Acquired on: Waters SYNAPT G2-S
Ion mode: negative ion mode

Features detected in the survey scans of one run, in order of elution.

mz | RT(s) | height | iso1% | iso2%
222.840 | 640 | 4.6e4 | - | -
507.100 | 640 | 3.7e4 | - | -
235.994 | 640 | 2.6e4 | - | -
240.982 | 640 | 1.6e4 | - | -
306.823 | 640 | 1.5e4 | - | -
314.986 | 640 | 1.3e4 | - | -
216.983 | 640 | 1.3e4 | - | -
323.984 | 640 | 1.1e4 | - | -
200.857 | 642 | 1.7e5 | - | -
324.976 | 642 | 4.4e4 | - | -
238.821 | 642 | 3.8e4 | - | -
239.989 | 642 | 3.3e4 | - | -
302.975 | 642 | 1.9e4 | - | -
202.858 | 642 | 1.7e4 | - | -
468.963 | 642 | 1.6e4 | - | -
202.982 | 642 | 1.4e4 | - | -
510.989 | 642 | 1.4e4 | - | -
366.872 | 642 | 1.2e4 | - | -
504.995 | 642 | 1.2e4 | - | -
189.851 | 642 | 9.2e3 | - | -
349.199 | 642 | 8.7e3 | - | -
367.157 | 644 | 7.5e4 | 33 | -
312.834 | 644 | 6.4e4 | 27 | -
274.977 | 644 | 4.0e4 | - | -
321.170 | 644 | 3.2e4 | - | -
248.962 | 644 | 1.7e4 | - | -
350.898 | 644 | 1.5e4 | - | -
223.839 | 644 | 1.1e4 | - | -
220.849 | 644 | 9.4e3 | - | -
473.283 | 644 | 9.4e3 | - | -
144.923 | 646 | 1.9e5 | - | -
198.863 | 646 | 2.0e4 | - | -
260.914 | 646 | 1.6e4 | - | -
408.980 | 646 | 1.4e4 | - | -
636.985 | 646 | 9.1e3 | - | -
488.978 | 646 | 8.8e3 | - | -
201.857 | 648 | 4.3e4 | - | -
266.948 | 648 | 1.9e4 | - | -
270.985 | 648 | 1.6e4 | - | -
184.862 | 648 | 1.5e4 | - | -
213.997 | 648 | 1.3e4 | - | -
228.853 | 648 | 1.1e4 | - | -
520.984 | 648 | 1.1e4 | - | -
412.976 | 648 | 9.8e3 | - | -
303.983 | 648 | 9.7e3 | - | -
322.793 | 648 | 9.1e3 | - | -
250.975 | 650 | 7.8e4 | - | -
285.991 | 650 | 3.2e4 | - | -
440.980 | 650 | 2.1e4 | - | -
251.987 | 650 | 1.5e4 | - | -
273.990 | 650 | 1.1e4 | - | -
556.990 | 650 | 1.1e4 | - | -
266.995 | 650 | 1.0e4 | - | -
338.876 | 650 | 9.6e3 | - | -
115.920 | 653 | 3.0e5 | - | -
100.933 | 653 | 1.9e5 | - | -
180.975 | 653 | 2.6e4 | - | -
372.987 | 653 | 1.3e4 | - | -
113.926 | 653 | 1.1e4 | - | -
257.038 | 653 | 1.1e4 | - | -
379.066 | 653 | 9.2e3 | - | -
500.970 | 653 | 7.5e3 | - | -
101.933 | 655 | 2.8e4 | - | -
202.988 | 655 | 2.4e4 | - | -
286.982 | 655 | 2.2e4 | - | -
872.445 | 655 | 1.4e4 | - | -
324.029 | 655 | 9.8e3 | - | -
315.175 | 655 | 8.3e3 | - | -
192.065 | 655 | 6.4e3 | - | -
772.519 | 657 | 1.3e5 | 53 | -
208.012 | 657 | 9.2e4 | - | -
255.231 | 657 | 7.5e4 | - | -
403.160 | 657 | 6.0e4 | - | -
210.009 | 657 | 4.1e4 | - | -
405.161 | 657 | 3.4e4 | - | -
158.975 | 657 | 3.1e4 | - | -
418.976 | 657 | 1.7e4 | - | -
539.016 | 657 | 1.5e4 | - | -
368.977 | 657 | 1.5e4 | - | -
293.084 | 657 | 1.2e4 | - | -
410.982 | 657 | 9.8e3 | - | -
432.979 | 657 | 7.9e3 | - | -
174.986 | 657 | 7.4e3 | - | -
209.080 | 657 | 7.1e3 | - | -
381.172 | 659 | 4.2e5 | 33 | -
196.984 | 659 | 1.4e5 | 6 | -
492.981 | 659 | 1.6e4 | - | -
299.017 | 659 | 1.0e4 | - | -
574.972 | 659 | 9.9e3 | - | -
281.247 | 661 | 3.5e4 | - | -
145.925 | 661 | 2.8e4 | - | -
480.979 | 661 | 1.1e4 | - | -
291.977 | 661 | 8.1e3 | - | -
190.928 | 661 | 7.9e3 | - | -
328.808 | 663 | 4.6e4 | 30 | 20
224.980 | 663 | 2.5e4 | - | -
396.972 | 663 | 1.4e4 | - | -
247.985 | 663 | 1.4e4 | - | -
220.983 | 663 | 9.9e3 | - | -
446.963 | 663 | 9.8e3 | - | -
372.973 | 663 | 8.1e3 | - | -
522.977 | 663 | 6.7e3 | - | -
312.003 | 665 | 9.5e3 | - | -
404.935 | 665 | 7.6e3 | - | -
322.902 | 665 | 7.2e3 | - | -
391.248 | 665 | 6.8e3 | - | -
428.831 | 665 | 6.5e3 | - | -
143.950 | 665 | 5.6e3 | - | -
266.947 | 667 | 1.7e4 | - | -
418.967 | 667 | 1.4e4 | - | -
242.989 | 667 | 1.2e4 | - | -
359.144 | 667 | 7.0e3 | - | -
269.981 | 667 | 6.9e3 | - | -
546.968 | 669 | 8.6e3 | - | -
326.813 | 669 | 7.3e3 | - | -
474.948 | 669 | 6.6e3 | - | -
548.985 | 669 | 6.3e3 | - | -
178.049 | 669 | 6.1e3 | - | -
330.805 | 671 | 8.8e3 | - | -
220.980 | 671 | 7.5e3 | - | -
330.895 | 671 | 6.6e3 | - | -
350.979 | 671 | 6.4e3 | - | -
253.979 | 671 | 6.1e3 | - | -
398.997 | 671 | 5.9e3 | - | -
261.040 | 671 | 5.8e3 | - | -
310.102 | 671 | 4.8e3 | - | -
180.978 | 674 | 3.0e4 | - | -
328.986 | 674 | 1.1e4 | - | -
216.985 | 674 | 9.7e3 | - | -
426.979 | 674 | 9.0e3 | - | -
422.982 | 674 | 5.8e3 | - | -
262.911 | 674 | 4.9e3 | - | -
457.224 | 676 | 1.0e5 | - | -
369.171 | 676 | 6.7e4 | 30 | -
142.928 | 676 | 1.6e4 | - | -
198.933 | 676 | 1.6e4 | - | -
353.141 | 676 | 1.3e4 | - | -
459.221 | 676 | 1.3e4 | - | -
244.977 | 676 | 1.3e4 | - | -
484.984 | 676 | 1.1e4 | - | -
323.982 | 676 | 7.7e3 | - | -
266.878 | 676 | 6.0e3 | - | -
476.976 | 676 | 5.3e3 | - | -
380.156 | 676 | 4.8e3 | - | -
218.003 | 678 | 1.4e4 | - | -
236.992 | 678 | 9.3e3 | - | -
478.981 | 678 | 8.0e3 | - | -
231.985 | 678 | 7.6e3 | - | -
389.972 | 678 | 7.5e3 | - | -
178.993 | 678 | 6.4e3 | - | -
290.063 | 678 | 6.4e3 | - | -
346.870 | 678 | 5.7e3 | - | -
302.812 | 678 | 5.6e3 | - | -
174.987 | 678 | 5.4e3 | - | -
237.037 | 678 | 4.9e3 | - | -
494.034 | 678 | 4.9e3 | - | -
200.938 | 678 | 4.6e3 | - | -
380.975 | 680 | 1.0e4 | - | -
447.010 | 680 | 9.8e3 | - | -
243.967 | 680 | 8.6e3 | - | -
229.951 | 680 | 6.2e3 | - | -
248.961 | 682 | 1.3e4 | - | -
442.981 | 682 | 9.5e3 | - | -
221.083 | 682 | 6.5e3 | - | -
378.978 | 682 | 6.4e3 | - | -
246.921 | 682 | 6.3e3 | - | -
380.160 | 682 | 4.7e3 | - | -
269.212 | 684 | 9.1e3 | - | -
490.975 | 684 | 8.6e3 | - | -
299.918 | 684 | 7.7e3 | - | -
404.975 | 684 | 7.7e3 | - | -
229.947 | 684 | 7.0e3 | - | -
350.985 | 684 | 6.6e3 | - | -
228.982 | 684 | 6.6e3 | - | -
406.967 | 684 | 5.5e3 | - | -
286.845 | 684 | 5.4e3 | - | -
263.048 | 684 | 4.9e3 | - | -
173.080 | 684 | 4.5e3 | - | -
278.988 | 686 | 7.5e3 | - | -
202.980 | 686 | 6.5e3 | - | -
339.908 | 686 | 5.8e3 | - | -
335.986 | 686 | 5.2e3 | - | -
330.977 | 688 | 2.5e4 | - | -
265.907 | 688 | 1.1e4 | - | -
242.987 | 688 | 1.0e4 | - | -
332.979 | 688 | 6.9e3 | - | -
243.031 | 688 | 6.2e3 | - | -
464.979 | 688 | 6.1e3 | - | -
168.029 | 688 | 3.9e3 | - | -
236.962 | 690 | 8.7e3 | - | -
159.940 | 690 | 7.7e3 | - | -
234.997 | 690 | 7.6e3 | - | -
319.974 | 690 | 6.4e3 | - | -
229.053 | 690 | 3.8e3 | - | -
236.988 | 692 | 1.1e4 | - | -
252.975 | 692 | 7.5e3 | - | -
502.979 | 692 | 6.4e3 | - | -
434.970 | 692 | 5.1e3 | - | -
302.970 | 695 | 8.3e3 | - | -
392.981 | 695 | 7.5e3 | - | -
550.974 | 695 | 6.9e3 | - | -
349.106 | 695 | 6.3e3 | - | -
568.999 | 695 | 5.8e3 | - | -
331.116 | 695 | 5.1e3 | - | -
343.200 | 695 | 5.0e3 | - | -
234.034 | 695 | 4.8e3 | - | -
431.041 | 695 | 4.6e3 | - | -
238.070 | 695 | 4.5e3 | - | -
303.197 | 695 | 4.5e3 | - | -
141.923 | 697 | 5.1e4 | - | -
320.989 | 697 | 1.6e4 | - | -
377.068 | 697 | 7.5e3 | - | -
194.902 | 697 | 7.5e3 | - | -
209.012 | 697 | 5.3e3 | - | -
299.255 | 697 | 4.3e3 | - | -
621.004 | 697 | 4.0e3 | - | -
283.262 | 699 | 1.9e4 | - | -
220.984 | 699 | 8.5e3 | - | -
235.100 | 699 | 7.0e3 | - | -
217.015 | 699 | 5.1e3 | - | -
278.976 | 699 | 4.8e3 | - | -
181.005 | 701 | 8.3e3 | - | -
360.984 | 701 | 6.3e3 | - | -
263.991 | 701 | 5.6e3 | - | -
213.059 | 701 | 4.8e3 | - | -
313.987 | 701 | 4.6e3 | - | -
351.208 | 703 | 8.3e3 | - | -
290.061 | 703 | 5.9e3 | - | -
269.976 | 703 | 4.3e3 | - | -
204.984 | 703 | 3.0e3 | - | -
251.985 | 705 | 1.0e4 | - | -
352.983 | 705 | 7.2e3 | - | -
306.822 | 705 | 6.9e3 | - | -
454.994 | 705 | 6.3e3 | - | -
245.045 | 705 | 6.1e3 | - | -
344.986 | 705 | 6.1e3 | - | -
342.856 | 705 | 5.7e3 | - | -
406.980 | 705 | 4.9e3 | - | -
580.992 | 705 | 4.6e3 | - | -
233.973 | 705 | 4.2e3 | - | -
136.983 | 705 | 3.0e3 | - | -
239.064 | 707 | 9.0e3 | - | -
344.867 | 707 | 7.3e3 | - | -
458.984 | 707 | 6.4e3 | - | -
243.964 | 707 | 5.7e3 | - | -
381.162 | 707 | 5.6e3 | - | -
285.016 | 707 | 5.2e3 | - | -
251.056 | 707 | 3.9e3 | - | -
566.986 | 707 | 3.6e3 | - | -
414.982 | 709 | 5.9e3 | - | -
250.142 | 709 | 4.8e3 | - | -
860.569 | 709 | 4.8e3 | - | -
300.991 | 709 | 3.8e3 | - | -
390.960 | 711 | 1.9e4 | - | -
248.016 | 711 | 6.8e3 | - | -
251.982 | 711 | 6.4e3 | - | -
242.980 | 711 | 5.7e3 | - | -
200.934 | 711 | 5.2e3 | - | -
143.948 | 711 | 4.0e3 | - | -
322.796 | 711 | 3.9e3 | - | -
272.022 | 711 | 3.6e3 | - | -
381.246 | 711 | 3.2e3 | - | -
268.982 | 713 | 7.1e3 | - | -
351.219 | 713 | 6.2e3 | - | -
376.983 | 713 | 5.0e3 | - | -
246.921 | 713 | 4.0e3 | - | -
270.891 | 713 | 3.5e3 | - | -
229.945 | 716 | 8.2e3 | - | -
394.985 | 716 | 7.2e3 | - | -
328.981 | 716 | 6.2e3 | - | -
506.989 | 716 | 5.4e3 | - | -
359.141 | 716 | 4.8e3 | - | -
261.044 | 716 | 4.6e3 | - | -
339.908 | 716 | 4.1e3 | - | -
348.979 | 716 | 4.0e3 | - | -
424.970 | 718 | 9.0e3 | - | -
264.986 | 718 | 7.9e3 | - | -
219.098 | 718 | 6.2e3 | - | -
326.039 | 718 | 5.3e3 | - | -
466.990 | 718 | 5.1e3 | - | -
450.975 | 718 | 4.8e3 | - | -
225.054 | 718 | 4.7e3 | - | -
344.979 | 720 | 4.5e3 | - | -
173.079 | 720 | 4.2e3 | - | -
297.981 | 720 | 4.1e3 | - | -
315.169 | 720 | 4.1e3 | - | -
294.180 | 720 | 3.9e3 | - | -
416.995 | 720 | 3.9e3 | - | -
258.986 | 722 | 1.3e4 | - | -
216.985 | 722 | 8.7e3 | - | -
418.971 | 722 | 6.6e3 | - | -
194.905 | 722 | 6.0e3 | - | -
472.991 | 722 | 5.9e3 | - | -
143.953 | 722 | 3.0e3 | - | -
245.012 | 724 | 3.7e3 | - | -
390.974 | 726 | 2.1e4 | - | -
748.523 | 726 | 1.1e4 | 46 | -
862.588 | 726 | 7.8e3 | 52 | -
261.036 | 726 | 4.9e3 | - | -
172.953 | 728 | 8.1e3 | - | -
356.984 | 728 | 6.0e3 | - | -
350.981 | 728 | 4.4e3 | - | -
389.977 | 728 | 4.2e3 | - | -
200.938 | 728 | 3.9e3 | - | -
263.987 | 728 | 3.7e3 | - | -
399.013 | 728 | 3.6e3 | - | -
580.995 | 728 | 3.6e3 | - | -
178.050 | 728 | 3.0e3 | - | -
190.017 | 728 | 2.7e3 | - | -
358.995 | 730 | 7.6e3 | - | -
434.984 | 730 | 5.2e3 | - | -
496.967 | 730 | 4.6e3 | - | -
251.050 | 730 | 4.4e3 | - | -
460.975 | 730 | 4.0e3 | - | -
520.980 | 730 | 3.4e3 | - | -
548.995 | 730 | 3.4e3 | - | -
220.982 | 732 | 5.6e3 | - | -
178.996 | 732 | 5.5e3 | - | -
170.940 | 732 | 3.3e3 | - | -
156.945 | 732 | 2.9e3 | - | -
266.946 | 734 | 6.3e3 | - | -
436.989 | 734 | 6.2e3 | - | -
244.978 | 734 | 5.9e3 | - | -
338.003 | 734 | 5.6e3 | - | -
357.003 | 734 | 4.5e3 | - | -
234.034 | 734 | 3.9e3 | - | -
366.872 | 734 | 2.7e3 | - | -
586.993 | 734 | 2.6e3 | - | -
836.572 | 737 | 2.7e4 | 49 | 22
776.551 | 737 | 1.0e4 | - | -
243.964 | 737 | 6.2e3 | - | -
202.982 | 737 | 5.9e3 | - | -
360.986 | 737 | 5.5e3 | - | -
504.978 | 737 | 4.3e3 | - | -
388.987 | 737 | 4.0e3 | - | -
510.984 | 737 | 3.5e3 | - | -
143.950 | 737 | 3.2e3 | - | -
292.986 | 739 | 8.2e3 | - | -
362.984 | 739 | 7.1e3 | - | -
236.993 | 739 | 5.9e3 | - | -
231.981 | 739 | 5.9e3 | - | -
392.976 | 739 | 5.9e3 | - | -
512.984 | 739 | 5.0e3 | - | -
196.023 | 739 | 4.9e3 | - | -
250.141 | 739 | 4.6e3 | - | -
479.073 | 739 | 4.2e3 | - | -
378.977 | 739 | 3.7e3 | - | -
213.060 | 739 | 3.0e3 | - | -
164.036 | 739 | 2.6e3 | - | -
386.979 | 741 | 9.5e3 | - | -
236.967 | 741 | 8.2e3 | - | -
220.019 | 741 | 7.0e3 | - | -
277.010 | 741 | 5.8e3 | - | -
494.039 | 741 | 3.5e3 | - | -
411.000 | 741 | 3.4e3 | - | -
139.003 | 741 | 2.6e3 | - | -
213.998 | 743 | 3.5e3 | - | -
370.985 | 743 | 3.4e3 | - | -
480.982 | 745 | 4.5e3 | - | -
372.984 | 745 | 4.1e3 | - | -
524.971 | 745 | 3.9e3 | - | -
271.224 | 745 | 3.8e3 | - | -
270.998 | 747 | 9.0e3 | - | -
304.969 | 747 | 3.8e3 | - | -
197.988 | 747 | 3.6e3 | - | -
261.993 | 749 | 8.8e3 | - | -
268.982 | 749 | 8.0e3 | - | -
242.988 | 749 | 6.7e3 | - | -
436.982 | 749 | 6.7e3 | - | -
536.986 | 749 | 4.3e3 | - | -
324.032 | 749 | 3.8e3 | - | -
204.930 | 749 | 3.4e3 | - | -
269.976 | 749 | 3.1e3 | - | -
572.988 | 749 | 2.7e3 | - | -
336.975 | 751 | 6.4e3 | - | -
474.982 | 751 | 5.1e3 | - | -
334.986 | 751 | 3.4e3 | - | -
381.244 | 751 | 3.1e3 | - | -
430.965 | 751 | 2.9e3 | - | -
312.006 | 753 | 7.5e3 | - | -
777.552 | 753 | 5.0e3 | - | -
263.880 | 753 | 4.9e3 | - | -
224.031 | 753 | 4.7e3 | - | -
137.026 | 753 | 4.2e3 | - | -
211.011 | 753 | 3.7e3 | - | -
198.864 | 753 | 2.9e3 | - | -
155.950 | 753 | 2.8e3 | - | -
562.975 | 753 | 2.7e3 | - | -
418.982 | 755 | 7.4e3 | - | -
208.977 | 755 | 4.1e3 | - | -
494.036 | 755 | 3.9e3 | - | -
349.107 | 755 | 3.5e3 | - | -
130.992 | 755 | 3.5e3 | - | -
165.041 | 755 | 3.4e3 | - | -
213.010 | 758 | 9.7e3 | - | -
243.967 | 758 | 8.6e3 | - | -
192.989 | 758 | 7.1e3 | - | -
468.977 | 758 | 5.5e3 | - | -
518.998 | 758 | 4.6e3 | - | -
267.146 | 758 | 4.3e3 | - | -
